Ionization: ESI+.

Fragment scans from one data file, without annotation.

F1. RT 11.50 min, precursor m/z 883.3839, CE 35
(274.092 57)|(292.103 21)|(657.235 24)|(779.765 36)|(779.966 62)|(780.166 63)|(780.364 40)|(812.176 31)|(812.376 76)|(812.576 100)|(812.776 75)|(812.976 53)|(813.177 23)|(835.201 20)|(835.537 28)|(852.992 25)|(853.192 30)|(853.593 27)|(870.596 27)|(870.796 38)|(870.995 39)|(871.195 26)

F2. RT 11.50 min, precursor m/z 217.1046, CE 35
(80.947 10)|(126.091 17)|(133.100 5)|(155.070 6)|(161.132 4)|(171.149 9)|(173.079 5)|(175.992 100)|(176.972 88)|(176.995 7)|(177.022 4)|(190.003 6)|(194.002 66)|(194.060 18)|(194.982 17)|(198.112 59)|(199.075 5)|(199.115 7)|(199.988 16)|(200.091 7)|(200.128 20)|(208.014 13)

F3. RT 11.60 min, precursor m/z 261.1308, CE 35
(108.044 3)|(120.081 2)|(136.076 2)|(144.066 3)|(182.081 100)|(198.149 2)|(215.118 3)|(217.990 4)|(219.898 23)|(219.990 11)|(232.965 2)|(233.128 3)|(233.165 3)|(237.908 70)|(238.945 2)|(242.139 10)|(243.101 8)|(243.112 3)|(243.123 3)|(243.211 6)|(255.919 9)

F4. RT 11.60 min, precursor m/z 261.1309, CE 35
(182.081 11)|(215.117 3)|(215.891 3)|(217.105 3)|(219.898 62)|(233.128 3)|(234.112 3)|(237.868 9)|(237.908 100)|(238.878 2)|(238.910 3)|(243.101 9)|(243.113 4)|(243.149 3)|(243.174 3)|(243.211 9)|(243.884 6)|(243.966 4)|(244.097 4)|(244.133 3)|(255.881 2)|(255.919 9)

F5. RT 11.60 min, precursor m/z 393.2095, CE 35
(175.033 1)|(234.133 1)|(302.819 17)|(320.830 34)|(321.832 2)|(322.253 7)|(324.893 1)|(338.840 6)|(349.183 5)|(351.917 1)|(352.193 3)|(365.864 2)|(369.801 1)|(369.927 7)|(370.204 1)|(375.180 1)|(393.209 100)

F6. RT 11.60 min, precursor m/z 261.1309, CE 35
(108.044 3)|(182.081 100)|(217.105 2)|(219.897 3)|(237.908 21)|(243.101 6)|(255.919 6)

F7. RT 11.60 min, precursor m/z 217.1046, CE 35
(80.948 4)|(133.101 5)|(147.117 6)|(155.070 9)|(158.961 4)|(161.132 7)|(171.149 4)|(173.081 3)|(175.075 2)|(175.148 4)|(176.972 100)|(189.091 5)|(190.003 6)|(194.983 8)|(198.113 6)|(199.096 4)|(199.148 3)|(199.988 14)|(200.128 8)|(208.014 10)

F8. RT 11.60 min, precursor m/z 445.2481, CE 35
(132.102 31)|(427.050 25)|(429.089 100)|(430.090 11)

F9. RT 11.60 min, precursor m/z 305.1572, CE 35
(175.034 12)|(226.045 100)|(276.897 2)|(281.874 4)|(287.127 3)|(305.157 4)

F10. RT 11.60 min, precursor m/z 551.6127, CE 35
(189.123 38)|(300.155 19)|(318.166 14)|(482.903 72)|(483.236 50)|(483.572 19)|(501.911 46)|(502.244 42)|(502.579 20)|(507.914 11)|(508.249 12)|(530.275 18)|(530.607 16)|(530.940 9)|(533.932 11)|(534.266 14)|(538.759 24)|(539.260 15)|(539.605 75)|(539.936 100)|(540.269 64)|(540.602 23)

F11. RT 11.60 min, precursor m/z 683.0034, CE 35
(197.043 2)|(204.085 4)|(256.079 3)|(274.090 100)|(275.094 13)|(292.101 41)|(293.104 5)|(366.138 9)|(454.154 4)|(525.950 3)|(526.210 4)|(526.620 2)|(531.953 18)|(532.287 23)|(532.621 11)|(638.356 7)|(638.856 5)|(657.235 5)

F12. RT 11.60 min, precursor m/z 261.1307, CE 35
(237.870 6)|(237.908 100)|(238.910 4)|(243.101 5)|(243.211 14)|(255.919 61)

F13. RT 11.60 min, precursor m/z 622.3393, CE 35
(245.186 12)|(530.804 12)|(534.943 67)|(535.276 64)|(535.611 30)|(535.945 8)|(540.946 44)|(541.280 39)|(541.615 17)|(563.305 22)|(563.640 19)|(563.974 9)|(569.309 41)|(569.643 36)|(569.978 16)|(572.637 100)|(572.971 83)|(573.306 37)|(573.640 9)|(578.641 49)|(578.975 44)|(579.309 20)

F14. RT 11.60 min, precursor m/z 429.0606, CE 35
(194.996 2)|(226.039 4)|(234.007 8)|(252.018 63)|(253.021 4)|(270.028 29)|(271.032 2)|(291.029 24)|(309.039 17)|(310.040 3)|(328.049 6)|(354.028 43)|(355.031 6)|(372.039 100)|(373.042 13)|(385.070 5)|(390.049 4)|(401.978 3)|(411.050 3)|(411.222 5)

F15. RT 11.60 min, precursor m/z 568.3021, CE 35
(288.203 100)|(289.206 14)|(403.230 8)|(412.162 10)|(477.769 11)|(478.020 16)|(509.881 26)|(510.081 35)|(510.280 21)|(510.482 11)|(525.245 16)|(532.273 14)|(542.492 9)|(542.692 17)|(542.895 12)|(553.306 20)|(553.642 11)|(557.695 10)|(561.097 42)|(561.297 71)|(561.498 34)|(561.699 12)

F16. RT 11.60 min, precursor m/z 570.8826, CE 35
(455.968 38)|(456.218 31)|(456.469 24)|(516.060 25)|(516.261 22)|(516.461 23)|(541.867 39)|(542.068 39)|(542.269 40)|(542.469 23)|(544.065 16)|(544.263 20)|(544.464 18)|(547.466 81)|(547.667 100)|(547.867 84)|(548.069 35)|(548.268 18)|(558.082 20)|(558.282 35)|(558.482 27)|(558.681 15)

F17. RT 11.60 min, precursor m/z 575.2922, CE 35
(183.076 15)|(189.123 28)|(200.103 33)|(300.156 15)|(315.129 14)|(318.166 10)|(512.586 13)|(512.920 11)|(531.594 28)|(531.928 24)|(532.262 14)|(545.607 11)|(551.612 19)|(551.946 19)|(557.608 11)|(557.942 12)|(559.956 20)|(560.290 21)|(563.283 11)|(563.612 100)|(563.944 76)|(564.277 38)

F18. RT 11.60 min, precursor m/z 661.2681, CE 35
(388.099 7)|(473.188 20)|(474.191 2)|(501.183 100)|(502.186 13)|(572.220 90)|(573.222 13)|(643.258 11)

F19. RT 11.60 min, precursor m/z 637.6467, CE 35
(249.098 16)|(267.108 36)|(362.182 21)|(421.186 40)|(430.734 42)|(431.235 16)|(439.740 25)|(440.241 15)|(469.258 21)|(473.718 100)|(474.219 40)|(483.255 44)|(483.757 21)|(508.252 19)|(517.234 25)|(550.228 16)|(588.324 31)|(593.301 15)|(593.635 19)|(619.179 20)|(625.639 17)|(625.973 16)

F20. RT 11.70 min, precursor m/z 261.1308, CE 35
(121.101 7)|(144.066 35)|(149.132 8)|(156.138 7)|(182.081 9)|(198.149 15)|(200.128 10)|(217.990 9)|(219.898 31)|(219.990 21)|(220.018 7)|(233.165 9)|(237.908 100)|(238.028 7)|(242.139 13)|(243.101 19)|(243.135 21)|(243.174 7)|(243.210 34)|(244.135 7)|(245.120 7)|(255.919 15)

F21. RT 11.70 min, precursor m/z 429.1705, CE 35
(149.018 3)|(151.034 10)|(177.050 3)|(193.045 4)|(195.060 13)|(221.076 6)|(237.071 7)|(239.086 42)|(243.120 7)|(265.102 15)|(283.113 11)|(287.146 8)|(309.128 4)|(325.123 3)|(327.139 78)|(361.183 5)|(371.165 3)|(385.147 2)|(385.207 22)|(389.178 51)|(411.160 19)|(429.171 100)

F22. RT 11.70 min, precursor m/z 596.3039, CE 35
(197.044 2)|(256.081 3)|(274.092 100)|(275.095 11)|(292.102 36)|(483.016 8)|(483.267 6)|(483.517 3)|(575.993 96)|(576.327 80)|(576.661 43)|(576.995 12)

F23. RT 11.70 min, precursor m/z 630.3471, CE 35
(249.158 35)|(277.153 14)|(370.244 11)|(405.212 13)|(445.721 100)|(446.222 42)|(446.724 10)|(481.275 10)|(506.272 12)|(532.294 27)|(532.625 54)|(532.958 37)|(538.297 43)|(538.632 34)|(538.966 17)|(558.295 22)|(558.796 13)|(575.992 20)|(576.326 19)|(593.303 28)|(614.837 20)|(615.339 13)

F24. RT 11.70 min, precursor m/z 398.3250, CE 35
(182.154 6)|(209.164 65)|(210.148 47)|(210.167 7)|(211.152 5)|(213.178 5)|(227.175 58)|(228.159 6)|(267.722 5)|(276.727 100)|(277.229 27)|(285.241 6)|(326.280 5)|(331.254 6)|(337.212 7)|(340.259 44)|(340.761 12)|(343.306 76)|(344.310 14)|(389.320 82)|(389.821 33)|(390.322 7)

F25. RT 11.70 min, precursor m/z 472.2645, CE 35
(187.144 100)|(188.148 8)|(201.123 13)|(212.092 4)|(215.139 61)|(216.143 5)|(229.118 9)|(247.129 73)|(248.133 7)|(358.161 6)|(370.719 2)|(376.172 6)|(379.724 3)|(422.897 8)|(428.900 48)|(429.234 16)|(450.926 10)|(451.259 8)|(456.929 10)|(457.264 6)|(460.257 26)|(460.926 7)

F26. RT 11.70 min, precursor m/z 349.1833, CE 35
(175.033 18)|(219.005 5)|(220.001 7)|(260.901 6)|(290.021 6)|(303.051 14)|(305.156 12)|(308.142 11)|(308.935 8)|(309.150 8)|(321.023 9)|(321.062 15)|(325.871 73)|(325.985 9)|(326.774 5)|(326.847 10)|(326.879 55)|(326.945 53)|(327.161 6)|(331.153 8)|(344.956 10)|(349.183 100)

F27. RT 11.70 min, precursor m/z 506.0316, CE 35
(288.203 10)|(401.287 11)|(416.230 12)|(449.914 15)|(450.248 11)|(459.246 100)|(459.914 25)|(472.253 5)|(472.747 7)|(473.249 5)|(481.260 9)|(482.253 24)|(482.587 17)|(482.921 7)|(488.257 29)|(488.318 41)|(488.591 19)|(488.926 8)|(489.322 9)|(497.026 12)|(497.276 15)|(497.526 6)

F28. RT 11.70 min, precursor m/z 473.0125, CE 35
(249.159 98)|(250.162 15)|(272.171 36)|(277.154 43)|(359.203 100)|(360.206 17)|(373.731 31)|(374.232 13)|(387.728 14)|(405.213 17)|(410.227 10)|(432.914 15)|(433.249 9)|(445.721 19)|(455.922 14)|(456.255 14)|(461.926 24)|(462.260 17)|(464.006 11)|(464.254 20)|(464.504 19)|(464.755 9)

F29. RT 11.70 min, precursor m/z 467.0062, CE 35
(245.186 45)|(337.034 6)|(338.041 12)|(339.072 23)|(388.153 6)|(389.183 5)|(405.716 13)|(405.965 11)|(416.221 21)|(416.724 7)|(420.986 7)|(438.997 100)|(440.002 5)|(441.013 5)

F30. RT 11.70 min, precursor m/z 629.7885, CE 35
(259.093 6)|(277.118 24)|(295.129 10)|(406.161 13)|(424.171 15)|(480.221 6)|(482.728 15)|(483.228 6)|(497.715 8)|(523.240 8)|(529.731 5)|(533.251 13)|(533.753 7)|(538.244 17)|(538.738 25)|(539.238 11)|(547.249 100)|(547.750 59)|(548.251 13)|(608.278 10)|(611.778 5)|(612.274 6)

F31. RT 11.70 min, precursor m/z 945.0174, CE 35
(405.211 9)|(505.275 5)|(533.269 15)|(661.365 17)|(662.368 6)|(664.339 17)|(742.913 8)|(743.416 7)|(746.455 11)|(756.439 45)|(757.439 22)|(758.436 5)|(774.449 100)|(775.452 42)|(776.455 8)|(798.432 13)|(798.932 10)|(806.943 10)|(807.444 9)|(890.436 42)|(891.438 20)|(936.011 5)

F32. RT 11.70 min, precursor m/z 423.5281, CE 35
(142.086 3)|(169.097 3)|(187.108 100)|(188.111 8)|(215.102 53)|(216.106 3)|(352.163 14)|(352.831 2)|(383.033 4)|(401.043 19)|(419.053 19)

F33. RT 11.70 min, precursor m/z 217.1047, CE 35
(80.948 9)|(84.081 5)|(121.028 4)|(126.091 28)|(155.070 6)|(174.021 4)|(176.002 4)|(176.972 25)|(176.986 7)|(193.990 29)|(194.012 7)|(194.974 100)|(194.996 20)|(198.112 72)|(199.018 19)|(199.096 4)|(199.116 10)|(200.128 38)|(206.998 6)|(208.014 6)|(212.984 42)|(213.007 14)

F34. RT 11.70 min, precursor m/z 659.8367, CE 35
(559.778 4)|(560.280 3)|(594.289 12)|(594.790 9)|(595.290 3)|(603.294 12)|(603.795 7)|(636.833 6)|(637.334 4)|(637.836 3)|(641.826 2)|(642.325 2)|(645.839 16)|(646.340 9)|(646.843 2)|(650.831 100)|(651.332 56)|(651.833 13)

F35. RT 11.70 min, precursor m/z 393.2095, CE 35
(149.023 15)|(150.026 6)|(167.034 3)|(175.033 5)|(217.046 7)|(254.160 4)|(279.159 1)|(280.162 5)|(281.172 1)|(320.830 6)|(321.023 1)|(322.252 5)|(324.893 6)|(324.916 3)|(332.979 1)|(349.182 6)|(363.002 1)|(369.953 2)|(371.187 3)|(374.134 1)|(374.212 3)|(393.209 100)

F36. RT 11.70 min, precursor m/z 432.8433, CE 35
(166.086 34)|(234.098 12)|(252.109 13)|(277.118 14)|(377.817 16)|(383.821 20)|(384.155 13)|(394.829 100)|(395.163 57)|(400.150 18)|(409.069 23)|(409.155 68)|(409.656 26)|(411.505 12)|(413.837 15)|(414.171 10)|(415.222 14)|(415.253 59)|(416.256 12)|(420.836 25)|(421.167 40)|(421.500 17)

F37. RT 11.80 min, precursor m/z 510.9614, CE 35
(226.155 8)|(254.161 20)|(329.184 24)|(329.686 10)|(343.182 39)|(343.683 15)|(350.229 100)|(350.730 36)|(351.231 8)|(391.220 16)|(402.718 30)|(403.220 15)|(416.716 35)|(417.217 18)|(423.763 30)|(424.264 14)|(434.240 7)|(474.303 52)|(475.306 12)|(477.938 58)|(478.272 48)|(491.278 8)

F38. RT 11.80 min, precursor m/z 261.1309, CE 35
(106.064 8)|(178.230 2)|(182.079 5)|(201.049 4)|(217.104 16)|(219.898 42)|(219.990 6)|(237.908 100)|(238.029 11)|(238.945 2)|(242.120 9)|(243.101 60)|(243.149 8)|(243.210 8)|(243.995 14)|(245.084 5)|(255.918 9)|(261.131 9)

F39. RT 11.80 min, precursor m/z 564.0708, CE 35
(209.117 3)|(256.093 2)|(282.150 7)|(319.172 9)|(361.135 3)|(398.214 4)|(416.225 100)|(417.228 19)|(418.230 3)|(527.501 3)|(527.752 4)|(532.005 3)|(532.254 5)|(545.283 3)|(546.267 2)|(553.265 3)|(555.510 2)

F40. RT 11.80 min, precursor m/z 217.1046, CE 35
(80.948 17)|(84.080 9)|(126.091 36)|(133.101 3)|(155.070 19)|(161.133 2)|(171.149 11)|(173.080 7)|(174.021 2)|(175.075 2)|(176.972 63)|(178.229 2)|(194.982 100)|(198.112 93)|(199.096 10)|(199.115 11)|(200.092 6)|(200.128 35)|(208.014 56)|(212.984 25)

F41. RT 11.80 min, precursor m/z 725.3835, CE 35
(508.298 9)|(550.772 18)|(551.274 10)|(559.777 28)|(560.279 14)|(594.288 77)|(594.790 46)|(595.290 13)|(603.294 58)|(603.795 32)|(636.833 9)|(645.358 41)|(645.838 18)|(646.354 11)|(650.830 100)|(651.332 60)|(651.833 15)|(659.836 52)|(660.337 30)|(660.838 8)|(716.378 29)|(716.878 14)

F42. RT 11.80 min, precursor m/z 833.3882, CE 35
(327.130 31)|(345.140 7)|(426.198 56)|(444.208 22)|(459.208 8)|(489.255 7)|(538.213 5)|(555.240 31)|(556.223 8)|(573.251 45)|(574.255 6)|(590.303 17)|(666.272 9)|(667.257 7)|(684.283 63)|(685.275 16)|(702.293 100)|(703.296 19)|(797.367 15)|(798.356 8)|(815.377 33)|(816.378 8)

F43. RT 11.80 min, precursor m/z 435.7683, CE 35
(154.086 3)|(171.113 11)|(172.097 6)|(189.123 2)|(299.160 4)|(332.705 4)|(341.710 9)|(342.212 3)|(362.739 2)|(363.231 5)|(371.744 2)|(396.237 2)|(405.242 17)|(405.743 5)|(417.758 11)|(418.260 5)|(426.763 100)|(427.264 36)|(427.766 6)

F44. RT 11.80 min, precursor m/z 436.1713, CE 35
(306.103 4)|(315.108 4)|(322.116 18)|(327.108 4)|(357.127 4)|(369.653 19)|(370.145 13)|(371.125 14)|(378.658 100)|(379.159 29)|(380.130 90)|(384.143 5)|(391.284 37)|(392.287 3)|(413.168 6)|(414.158 14)|(414.659 4)|(418.652 16)|(419.154 7)|(427.166 66)|(427.660 52)|(428.161 27)

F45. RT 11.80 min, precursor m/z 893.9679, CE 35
(373.183 19)|(721.391 17)|(735.389 21)|(739.385 29)|(740.372 28)|(757.395 73)|(758.397 24)|(770.907 30)|(771.409 21)|(826.422 16)|(826.922 19)|(835.429 99)|(835.929 90)|(836.430 30)|(844.434 100)|(844.935 79)|(845.436 24)|(871.955 43)|(872.456 38)|(872.957 16)|(876.455 23)|(876.952 16)

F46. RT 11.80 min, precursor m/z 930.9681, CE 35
(328.161 18)|(417.209 23)|(516.278 17)|(600.335 65)|(601.338 18)|(687.367 40)|(731.368 38)|(771.362 17)|(774.399 23)|(822.415 21)|(822.916 20)|(855.458 27)|(860.411 33)|(873.467 100)|(874.470 42)|(877.439 26)|(877.938 37)|(878.438 20)|(886.444 66)|(886.945 73)|(887.447 32)|(913.456 15)

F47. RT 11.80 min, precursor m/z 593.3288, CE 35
(245.186 9)|(416.222 9)|(480.744 45)|(505.931 20)|(506.266 34)|(509.235 47)|(511.936 29)|(512.270 22)|(524.259 14)|(534.294 12)|(534.629 21)|(540.299 36)|(540.633 43)|(543.626 100)|(543.960 72)|(544.295 31)|(549.630 59)|(549.965 47)|(550.298 15)|(550.773 9)|(581.323 9)|(585.284 19)

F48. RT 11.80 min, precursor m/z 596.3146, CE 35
(379.201 57)|(379.703 22)|(481.263 30)|(493.257 27)|(499.267 19)|(504.942 54)|(505.277 44)|(505.611 18)|(514.274 21)|(514.608 18)|(542.283 22)|(547.957 62)|(548.291 53)|(548.625 25)|(551.285 24)|(551.617 30)|(551.950 18)|(557.289 100)|(557.622 87)|(557.956 45)|(563.292 30)|(563.626 27)

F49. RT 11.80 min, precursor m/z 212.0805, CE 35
(86.096 2)|(139.051 8)|(152.059 3)|(161.065 36)|(174.072 11)|(181.062 3)|(183.078 100)|(183.149 2)|(190.067 6)

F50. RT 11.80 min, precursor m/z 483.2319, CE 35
(183.113 45)|(201.123 45)|(229.118 100)|(344.145 22)|(351.177 15)|(374.198 30)|(418.207 18)|(429.715 24)|(433.194 27)|(438.719 45)|(439.220 23)|(439.533 26)|(439.867 16)|(441.161 14)|(445.537 16)|(459.172 24)|(465.207 18)|(468.730 38)|(469.232 16)|(473.722 58)|(474.216 67)|(474.716 22)

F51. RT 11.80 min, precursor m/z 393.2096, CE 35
(134.096 3)|(149.023 9)|(150.026 5)|(175.034 10)|(210.782 1)|(231.779 1)|(235.156 1)|(265.164 11)|(280.163 4)|(289.887 1)|(291.995 1)|(349.182 1)|(351.139 1)|(352.193 9)|(369.927 4)|(369.990 1)|(370.204 4)|(375.062 3)|(383.662 1)|(384.168 1)|(388.000 1)|(393.209 100)

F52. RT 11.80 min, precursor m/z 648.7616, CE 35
(252.109 6)|(423.182 9)|(480.220 22)|(501.701 34)|(502.202 15)|(510.705 6)|(552.224 10)|(552.726 6)|(557.711 8)|(566.222 75)|(566.722 42)|(567.222 8)|(575.227 100)|(575.729 48)|(576.230 7)|(591.740 8)|(626.256 5)|(631.241 11)|(631.744 8)|(639.756 30)|(640.253 28)|(640.751 10)

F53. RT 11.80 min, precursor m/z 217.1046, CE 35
(80.947 10)|(84.080 6)|(126.091 23)|(155.070 9)|(171.149 9)|(173.079 8)|(176.972 100)|(190.003 11)|(193.990 14)|(194.973 53)|(194.997 9)|(198.112 62)|(199.018 5)|(199.115 2)|(199.988 15)|(200.091 8)|(200.128 27)|(208.014 21)|(212.984 22)

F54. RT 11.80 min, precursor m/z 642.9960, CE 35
(249.158 42)|(519.275 76)|(519.777 39)|(545.274 58)|(545.607 41)|(550.946 54)|(551.281 45)|(576.962 41)|(577.298 30)|(588.641 60)|(588.975 54)|(593.304 61)|(631.318 81)|(631.652 68)|(631.986 30)|(632.323 100)|(632.825 54)|(632.992 62)|(633.326 80)|(633.660 32)|(636.992 61)|(637.326 38)

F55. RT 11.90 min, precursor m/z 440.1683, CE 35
(184.073 100)|(185.077 3)|(417.016 4)|(435.026 14)

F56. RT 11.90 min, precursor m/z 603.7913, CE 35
(284.088 7)|(302.098 7)|(331.209 7)|(388.230 15)|(403.161 24)|(421.171 9)|(431.156 46)|(432.159 9)|(445.251 100)|(446.254 17)|(449.166 7)|(516.245 24)|(534.256 8)|(544.240 77)|(545.243 18)|(562.250 45)|(563.254 10)|(574.294 98)|(575.297 23)|(585.781 10)|(594.289 14)|(594.788 21)

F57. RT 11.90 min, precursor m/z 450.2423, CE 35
(132.102 66)|(175.033 5)|(245.186 60)|(320.964 19)|(391.090 35)|(391.113 9)|(397.212 54)|(400.874 100)|(401.208 14)|(405.014 6)|(406.878 24)|(423.025 13)|(434.907 12)|(438.235 30)

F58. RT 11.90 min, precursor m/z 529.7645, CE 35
(193.081 3)|(471.738 2)|(503.504 6)|(503.754 6)|(504.004 3)|(519.916 2)|(520.759 91)|(521.009 100)|(521.260 64)|(521.510 25)|(521.760 7)

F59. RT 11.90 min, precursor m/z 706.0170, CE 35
(334.150 9)|(352.161 15)|(439.193 7)|(492.220 10)|(628.648 53)|(628.982 52)|(629.316 28)|(629.649 11)|(634.651 100)|(634.985 96)|(635.319 52)|(635.653 18)|(661.671 14)|(662.004 13)|(667.674 20)|(668.008 20)|(668.343 12)|(671.002 9)|(671.336 10)|(694.010 8)|(694.340 18)|(694.673 10)

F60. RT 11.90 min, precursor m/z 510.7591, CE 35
(175.118 6)|(235.107 67)|(236.111 7)|(263.102 73)|(264.106 9)|(331.165 7)|(331.208 10)|(376.186 91)|(377.190 15)|(379.711 30)|(380.212 11)|(388.230 19)|(445.252 100)|(446.254 19)|(447.224 67)|(448.227 13)|(501.754 13)|(502.256 5)
